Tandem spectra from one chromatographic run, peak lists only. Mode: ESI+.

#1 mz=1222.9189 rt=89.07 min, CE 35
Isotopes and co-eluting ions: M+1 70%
BEGIN PEAKS
#1 productMz 502.411 h 22
#2 productMz 520.378 h 42
#3 productMz 534.482 h 4
#4 productMz 685.587 h 5
#5 productMz 703.356 h 100
#6 productMz 704.477 h 25
#7 productMz 806.461 h 8
END PEAKS

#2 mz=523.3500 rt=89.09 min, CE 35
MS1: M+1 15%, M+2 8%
BEGIN PEAKS
#1 productMz 183.992 h 20
#2 productMz 185.012 h 7
#3 productMz 186.095 h 12
#4 productMz 503.413 h 7
#5 productMz 504.447 h 77
#6 productMz 505.408 h 100
END PEAKS

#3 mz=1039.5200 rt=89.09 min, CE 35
BEGIN PEAKS
#1 productMz 502.477 h 33
#2 productMz 520.368 h 100
#3 productMz 534.456 h 7
#4 productMz 623.257 h 10
END PEAKS

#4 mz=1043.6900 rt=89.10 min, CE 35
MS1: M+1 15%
BEGIN PEAKS
#1 productMz 303.316 h 9
#2 productMz 502.434 h 11
#3 productMz 503.517 h 34
#4 productMz 504.505 h 24
#5 productMz 505.523 h 25
#6 productMz 506.650 h 8
#7 productMz 520.311 h 43
#8 productMz 521.351 h 90
#9 productMz 522.385 h 100
#10 productMz 523.436 h 69
#11 productMz 524.539 h 27
#12 productMz 538.555 h 8
#13 productMz 624.278 h 9
#14 productMz 625.279 h 17
END PEAKS

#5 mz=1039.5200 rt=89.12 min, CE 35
BEGIN PEAKS
#1 productMz 502.485 h 38
#2 productMz 520.361 h 100
#3 productMz 534.442 h 6
#4 productMz 623.378 h 9
END PEAKS

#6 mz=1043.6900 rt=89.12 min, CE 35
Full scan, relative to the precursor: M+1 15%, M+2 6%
BEGIN PEAKS
#1 productMz 502.485 h 14
#2 productMz 503.366 h 35
#3 productMz 504.461 h 26
#4 productMz 505.506 h 12
#5 productMz 519.490 h 12
#6 productMz 520.412 h 23
#7 productMz 521.562 h 100
#8 productMz 522.418 h 86
#9 productMz 523.483 h 78
#10 productMz 524.395 h 39
#11 productMz 536.562 h 13
#12 productMz 624.260 h 17
#13 productMz 625.526 h 20
#14 productMz 984.723 h 10
END PEAKS

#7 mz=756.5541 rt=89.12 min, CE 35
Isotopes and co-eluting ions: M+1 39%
BEGIN PEAKS
#1 productMz 234.567 h 100
#2 productMz 372.390 h 66
#3 productMz 499.964 h 59
END PEAKS

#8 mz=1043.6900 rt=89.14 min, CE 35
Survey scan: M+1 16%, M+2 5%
BEGIN PEAKS
#1 productMz 502.203 h 15
#2 productMz 503.468 h 33
#3 productMz 504.384 h 29
#4 productMz 505.454 h 13
#5 productMz 520.376 h 47
#6 productMz 521.364 h 78
#7 productMz 522.443 h 100
#8 productMz 523.510 h 69
#9 productMz 524.487 h 31
#10 productMz 537.654 h 9
#11 productMz 625.388 h 17
#12 productMz 626.370 h 17
#13 productMz 627.338 h 7
#14 productMz 984.471 h 8
END PEAKS

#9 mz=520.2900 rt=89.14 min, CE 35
BEGIN PEAKS
#1 productMz 184.082 h 15
#2 productMz 502.398 h 100
END PEAKS

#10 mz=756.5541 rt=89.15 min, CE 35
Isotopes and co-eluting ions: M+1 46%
BEGIN PEAKS
#1 productMz 496.631 h 100
END PEAKS

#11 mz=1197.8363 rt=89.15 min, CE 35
BEGIN PEAKS
#1 productMz 502.471 h 15
#2 productMz 520.424 h 58
#3 productMz 534.418 h 15
#4 productMz 659.814 h 4
#5 productMz 678.271 h 100
#6 productMz 678.905 h 9
#7 productMz 692.427 h 4
#8 productMz 781.287 h 17
#9 productMz 1138.844 h 4
END PEAKS

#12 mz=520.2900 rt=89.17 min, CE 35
BEGIN PEAKS
#1 productMz 184.017 h 15
#2 productMz 502.381 h 100
END PEAKS

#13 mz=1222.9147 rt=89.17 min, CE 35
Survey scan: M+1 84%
BEGIN PEAKS
#1 productMz 502.442 h 27
#2 productMz 503.590 h 8
#3 productMz 520.344 h 44
#4 productMz 534.448 h 5
#5 productMz 535.509 h 4
#6 productMz 703.354 h 100
#7 productMz 704.502 h 72
#8 productMz 718.648 h 5
#9 productMz 806.373 h 23
#10 productMz 807.315 h 9
END PEAKS

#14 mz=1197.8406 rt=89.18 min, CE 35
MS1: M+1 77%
BEGIN PEAKS
#1 productMz 502.296 h 22
#2 productMz 520.466 h 67
#3 productMz 521.488 h 5
#4 productMz 534.353 h 10
#5 productMz 677.816 h 35
#6 productMz 678.616 h 100
#7 productMz 692.493 h 11
#8 productMz 703.399 h 7
#9 productMz 780.918 h 7
#10 productMz 781.524 h 16
#11 productMz 1138.665 h 4
END PEAKS

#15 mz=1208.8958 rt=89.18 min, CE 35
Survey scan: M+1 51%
BEGIN PEAKS
#1 productMz 385.994 h 9
#2 productMz 501.979 h 4
#3 productMz 520.554 h 77
#4 productMz 632.542 h 5
#5 productMz 689.154 h 75
#6 productMz 689.760 h 17
#7 productMz 703.461 h 100
#8 productMz 792.602 h 25
END PEAKS

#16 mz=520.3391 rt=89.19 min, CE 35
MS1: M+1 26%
BEGIN PEAKS
#1 productMz 184.028 h 13
#2 productMz 502.409 h 100
END PEAKS

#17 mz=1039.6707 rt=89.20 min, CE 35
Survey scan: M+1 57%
BEGIN PEAKS
#1 productMz 502.500 h 32
#2 productMz 520.391 h 100
#3 productMz 534.419 h 7
#4 productMz 623.399 h 9
END PEAKS

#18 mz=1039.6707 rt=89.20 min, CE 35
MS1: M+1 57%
BEGIN PEAKS
#1 productMz 502.402 h 29
#2 productMz 503.420 h 12
#3 productMz 520.370 h 100
#4 productMz 521.333 h 35
#5 productMz 534.410 h 8
#6 productMz 623.344 h 12
END PEAKS

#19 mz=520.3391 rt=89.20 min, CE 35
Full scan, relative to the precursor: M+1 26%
BEGIN PEAKS
#1 productMz 184.025 h 13
#2 productMz 185.116 h 4
#3 productMz 503.423 h 100
#4 productMz 504.386 h 23
END PEAKS

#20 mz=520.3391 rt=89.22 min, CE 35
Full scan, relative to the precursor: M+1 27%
BEGIN PEAKS
#1 productMz 184.063 h 16
#2 productMz 502.470 h 100
END PEAKS

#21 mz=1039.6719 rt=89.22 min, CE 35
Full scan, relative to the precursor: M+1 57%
BEGIN PEAKS
#1 productMz 502.406 h 37
#2 productMz 520.363 h 100
#3 productMz 534.536 h 7
#4 productMz 623.381 h 12
END PEAKS

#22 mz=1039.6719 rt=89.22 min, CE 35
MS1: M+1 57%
BEGIN PEAKS
#1 productMz 502.393 h 32
#2 productMz 503.434 h 7
#3 productMz 520.363 h 100
#4 productMz 521.464 h 30
#5 productMz 534.360 h 8
#6 productMz 623.284 h 12
END PEAKS

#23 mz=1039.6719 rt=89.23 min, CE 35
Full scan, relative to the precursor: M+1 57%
BEGIN PEAKS
#1 productMz 502.345 h 30
#2 productMz 503.505 h 36
#3 productMz 504.429 h 13
#4 productMz 520.363 h 88
#5 productMz 521.364 h 100
#6 productMz 522.404 h 37
#7 productMz 534.369 h 6
#8 productMz 535.405 h 8
#9 productMz 623.267 h 9
#10 productMz 624.339 h 12
END PEAKS

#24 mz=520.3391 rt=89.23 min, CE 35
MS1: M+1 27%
BEGIN PEAKS
#1 productMz 184.021 h 22
#2 productMz 185.099 h 7
#3 productMz 503.410 h 79
#4 productMz 504.432 h 100
END PEAKS

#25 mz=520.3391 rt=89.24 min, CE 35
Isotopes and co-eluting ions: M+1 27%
BEGIN PEAKS
#1 productMz 183.986 h 18
#2 productMz 502.510 h 100
END PEAKS

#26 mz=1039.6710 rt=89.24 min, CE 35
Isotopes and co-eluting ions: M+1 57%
BEGIN PEAKS
#1 productMz 502.399 h 30
#2 productMz 520.349 h 100
#3 productMz 534.449 h 8
#4 productMz 623.362 h 9
END PEAKS

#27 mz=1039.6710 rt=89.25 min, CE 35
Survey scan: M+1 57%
BEGIN PEAKS
#1 productMz 502.415 h 32
#2 productMz 503.515 h 6
#3 productMz 520.356 h 100
#4 productMz 521.423 h 22
#5 productMz 534.399 h 6
#6 productMz 623.319 h 12
END PEAKS

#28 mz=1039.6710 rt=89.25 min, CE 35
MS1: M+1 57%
BEGIN PEAKS
#1 productMz 502.413 h 30
#2 productMz 503.433 h 28
#3 productMz 504.497 h 8
#4 productMz 520.420 h 100
#5 productMz 521.369 h 98
#6 productMz 522.390 h 20
#7 productMz 534.365 h 7
#8 productMz 535.491 h 8
#9 productMz 623.316 h 8
#10 productMz 624.281 h 11
END PEAKS

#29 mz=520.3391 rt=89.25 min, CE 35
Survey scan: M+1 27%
BEGIN PEAKS
#1 productMz 183.973 h 13
#2 productMz 184.991 h 5
#3 productMz 502.614 h 6
#4 productMz 504.434 h 100
END PEAKS

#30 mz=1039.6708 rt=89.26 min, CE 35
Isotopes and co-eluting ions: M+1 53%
BEGIN PEAKS
#1 productMz 502.441 h 32
#2 productMz 503.442 h 30
#3 productMz 504.534 h 5
#4 productMz 520.360 h 87
#5 productMz 521.386 h 100
#6 productMz 522.516 h 15
#7 productMz 534.407 h 6
#8 productMz 535.495 h 5
#9 productMz 623.358 h 10
#10 productMz 624.311 h 10
END PEAKS

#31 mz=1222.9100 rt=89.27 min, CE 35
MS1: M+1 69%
BEGIN PEAKS
#1 productMz 502.424 h 23
#2 productMz 520.437 h 39
#3 productMz 685.376 h 5
#4 productMz 702.803 h 11
#5 productMz 703.482 h 100
#6 productMz 806.401 h 15
#7 productMz 990.080 h 5
#8 productMz 1090.313 h 5
END PEAKS

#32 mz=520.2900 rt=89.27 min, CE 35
BEGIN PEAKS
#1 productMz 184.116 h 18
#2 productMz 502.378 h 100
END PEAKS

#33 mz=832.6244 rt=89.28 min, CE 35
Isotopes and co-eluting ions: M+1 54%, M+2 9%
BEGIN PEAKS
#1 productMz 419.441 h 17
#2 productMz 496.419 h 100
END PEAKS

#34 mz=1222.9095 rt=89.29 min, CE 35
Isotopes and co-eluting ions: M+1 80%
BEGIN PEAKS
#1 productMz 502.401 h 10
#2 productMz 520.426 h 28
#3 productMz 685.357 h 6
#4 productMz 703.367 h 100
#5 productMz 806.390 h 8
END PEAKS

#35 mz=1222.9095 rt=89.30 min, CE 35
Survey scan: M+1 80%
BEGIN PEAKS
#1 productMz 502.488 h 10
#2 productMz 520.372 h 39
#3 productMz 521.409 h 17
#4 productMz 534.399 h 8
#5 productMz 564.497 h 6
#6 productMz 645.269 h 6
#7 productMz 685.456 h 6
#8 productMz 703.310 h 100
#9 productMz 704.461 h 51
#10 productMz 806.530 h 12
END PEAKS

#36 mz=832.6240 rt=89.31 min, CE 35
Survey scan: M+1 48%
BEGIN PEAKS
#1 productMz 419.407 h 17
#2 productMz 496.451 h 100
END PEAKS

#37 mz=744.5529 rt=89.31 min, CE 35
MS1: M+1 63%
BEGIN PEAKS
#1 productMz 603.561 h 100
#2 productMz 727.468 h 8
END PEAKS

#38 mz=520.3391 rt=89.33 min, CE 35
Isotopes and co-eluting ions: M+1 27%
BEGIN PEAKS
#1 productMz 184.005 h 20
#2 productMz 502.419 h 100
#3 productMz 503.426 h 42
END PEAKS

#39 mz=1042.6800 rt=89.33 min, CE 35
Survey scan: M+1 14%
BEGIN PEAKS
#1 productMz 502.418 h 19
#2 productMz 503.440 h 31
#3 productMz 504.385 h 24
#4 productMz 505.372 h 7
#5 productMz 520.395 h 43
#6 productMz 521.398 h 100
#7 productMz 522.406 h 89
#8 productMz 523.532 h 34
#9 productMz 535.394 h 8
#10 productMz 536.500 h 4
#11 productMz 624.497 h 9
#12 productMz 625.449 h 7
#13 productMz 626.233 h 5
END PEAKS

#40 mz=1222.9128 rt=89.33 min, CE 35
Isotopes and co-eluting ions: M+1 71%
BEGIN PEAKS
#1 productMz 502.442 h 24
#2 productMz 520.426 h 27
#3 productMz 615.928 h 5
#4 productMz 703.400 h 100
#5 productMz 806.496 h 12
#6 productMz 1089.970 h 7
END PEAKS

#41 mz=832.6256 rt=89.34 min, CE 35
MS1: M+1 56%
BEGIN PEAKS
#1 productMz 337.283 h 5
#2 productMz 419.356 h 20
#3 productMz 496.480 h 100
END PEAKS

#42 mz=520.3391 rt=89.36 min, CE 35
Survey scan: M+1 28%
BEGIN PEAKS
#1 productMz 184.055 h 19
#2 productMz 502.433 h 100
#3 productMz 503.400 h 29
END PEAKS

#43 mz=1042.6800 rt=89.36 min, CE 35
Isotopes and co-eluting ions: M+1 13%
BEGIN PEAKS
#1 productMz 502.424 h 22
#2 productMz 503.463 h 24
#3 productMz 504.400 h 24
#4 productMz 505.380 h 5
#5 productMz 520.369 h 58
#6 productMz 521.373 h 100
#7 productMz 522.421 h 61
#8 productMz 523.505 h 10
#9 productMz 535.589 h 8
#10 productMz 623.432 h 6
#11 productMz 624.362 h 10
#12 productMz 625.334 h 15
#13 productMz 626.347 h 4
END PEAKS

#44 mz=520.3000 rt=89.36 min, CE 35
BEGIN PEAKS
#1 productMz 183.947 h 16
#2 productMz 502.427 h 100
END PEAKS

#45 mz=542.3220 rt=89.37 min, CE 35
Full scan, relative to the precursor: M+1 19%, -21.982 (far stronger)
BEGIN PEAKS
#1 productMz 483.392 h 100
END PEAKS

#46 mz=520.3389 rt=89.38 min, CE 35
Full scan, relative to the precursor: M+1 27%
BEGIN PEAKS
#1 productMz 184.085 h 18
#2 productMz 502.439 h 100
#3 productMz 503.405 h 24
END PEAKS

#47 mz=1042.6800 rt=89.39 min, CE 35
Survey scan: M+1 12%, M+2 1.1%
BEGIN PEAKS
#1 productMz 502.367 h 24
#2 productMz 503.441 h 29
#3 productMz 504.470 h 25
#4 productMz 505.383 h 11
#5 productMz 520.336 h 55
#6 productMz 521.354 h 100
#7 productMz 522.398 h 78
#8 productMz 523.374 h 32
#9 productMz 536.567 h 4
#10 productMz 537.501 h 5
#11 productMz 624.307 h 8
#12 productMz 625.382 h 17
#13 productMz 626.454 h 6
END PEAKS

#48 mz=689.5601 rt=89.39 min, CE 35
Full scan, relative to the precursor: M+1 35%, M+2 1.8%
BEGIN PEAKS
#1 productMz 366.233 h 5
#2 productMz 550.744 h 4
#3 productMz 645.333 h 9
#4 productMz 671.495 h 100
END PEAKS

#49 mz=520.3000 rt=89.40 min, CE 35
BEGIN PEAKS
#1 productMz 184.084 h 17
#2 productMz 502.441 h 100
END PEAKS

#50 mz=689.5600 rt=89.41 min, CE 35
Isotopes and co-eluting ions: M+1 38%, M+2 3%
BEGIN PEAKS
#1 productMz 591.399 h 6
#2 productMz 671.422 h 100
END PEAKS

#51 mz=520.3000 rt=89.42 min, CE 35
BEGIN PEAKS
#1 productMz 183.971 h 16
#2 productMz 502.404 h 100
END PEAKS

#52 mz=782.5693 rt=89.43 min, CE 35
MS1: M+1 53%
BEGIN PEAKS
#1 productMz 402.367 h 31
#2 productMz 404.194 h 29
#3 productMz 459.504 h 100
#4 productMz 498.983 h 26
#5 productMz 500.445 h 74
#6 productMz 504.308 h 83
#7 productMz 518.457 h 76
#8 productMz 593.528 h 38
#9 productMz 683.880 h 81
#10 productMz 684.612 h 44
END PEAKS

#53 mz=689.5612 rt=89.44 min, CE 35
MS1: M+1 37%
BEGIN PEAKS
#1 productMz 612.556 h 7
#2 productMz 671.472 h 100
END PEAKS

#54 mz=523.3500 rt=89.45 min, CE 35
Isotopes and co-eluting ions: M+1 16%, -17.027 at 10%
BEGIN PEAKS
#1 productMz 184.014 h 16
#2 productMz 186.150 h 8
#3 productMz 503.964 h 39
#4 productMz 504.679 h 70
#5 productMz 505.560 h 100
END PEAKS

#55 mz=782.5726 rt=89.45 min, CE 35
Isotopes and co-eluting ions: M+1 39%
BEGIN PEAKS
#1 productMz 303.234 h 37
#2 productMz 395.028 h 30
#3 productMz 459.092 h 53
#4 productMz 516.161 h 74
#5 productMz 520.295 h 75
#6 productMz 521.195 h 80
#7 productMz 522.311 h 100
#8 productMz 527.990 h 39
#9 productMz 580.517 h 64
#10 productMz 597.470 h 19
#11 productMz 641.799 h 66
#12 productMz 673.202 h 37
#13 productMz 739.053 h 84
#14 productMz 764.260 h 48
END PEAKS

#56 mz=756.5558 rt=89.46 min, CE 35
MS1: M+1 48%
BEGIN PEAKS
#1 productMz 419.768 h 58
#2 productMz 451.226 h 25
#3 productMz 479.694 h 22
#4 productMz 496.242 h 55
#5 productMz 497.541 h 13
#6 productMz 654.242 h 10
#7 productMz 662.627 h 20
#8 productMz 712.642 h 19
#9 productMz 720.204 h 82
#10 productMz 721.722 h 27
#11 productMz 739.720 h 100
END PEAKS

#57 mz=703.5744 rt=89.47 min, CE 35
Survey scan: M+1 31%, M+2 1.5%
BEGIN PEAKS
#1 productMz 364.205 h 11
#2 productMz 502.662 h 4
#3 productMz 520.783 h 4
#4 productMz 578.509 h 8
#5 productMz 685.426 h 100
END PEAKS

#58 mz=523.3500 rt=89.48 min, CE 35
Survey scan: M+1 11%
BEGIN PEAKS
#1 productMz 184.046 h 12
#2 productMz 185.030 h 6
#3 productMz 186.091 h 6
#4 productMz 503.693 h 13
#5 productMz 504.510 h 65
#6 productMz 505.450 h 100
END PEAKS

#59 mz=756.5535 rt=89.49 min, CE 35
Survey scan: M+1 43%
BEGIN PEAKS
#1 productMz 249.846 h 15
#2 productMz 466.762 h 41
#3 productMz 479.523 h 10
#4 productMz 486.286 h 47
#5 productMz 496.438 h 47
#6 productMz 497.549 h 100
#7 productMz 501.422 h 42
#8 productMz 591.850 h 15
#9 productMz 739.778 h 54
END PEAKS

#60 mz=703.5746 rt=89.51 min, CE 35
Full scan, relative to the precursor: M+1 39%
BEGIN PEAKS
#1 productMz 364.448 h 5
#2 productMz 419.326 h 5
#3 productMz 626.207 h 8
#4 productMz 685.562 h 100
#5 productMz 686.670 h 15
END PEAKS

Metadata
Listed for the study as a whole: food metagenome, blank sample
Mass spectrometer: LTQ-FT (Thermo Fisher Scientific)
Sample: organism: food metagenome; food: Bread
Study: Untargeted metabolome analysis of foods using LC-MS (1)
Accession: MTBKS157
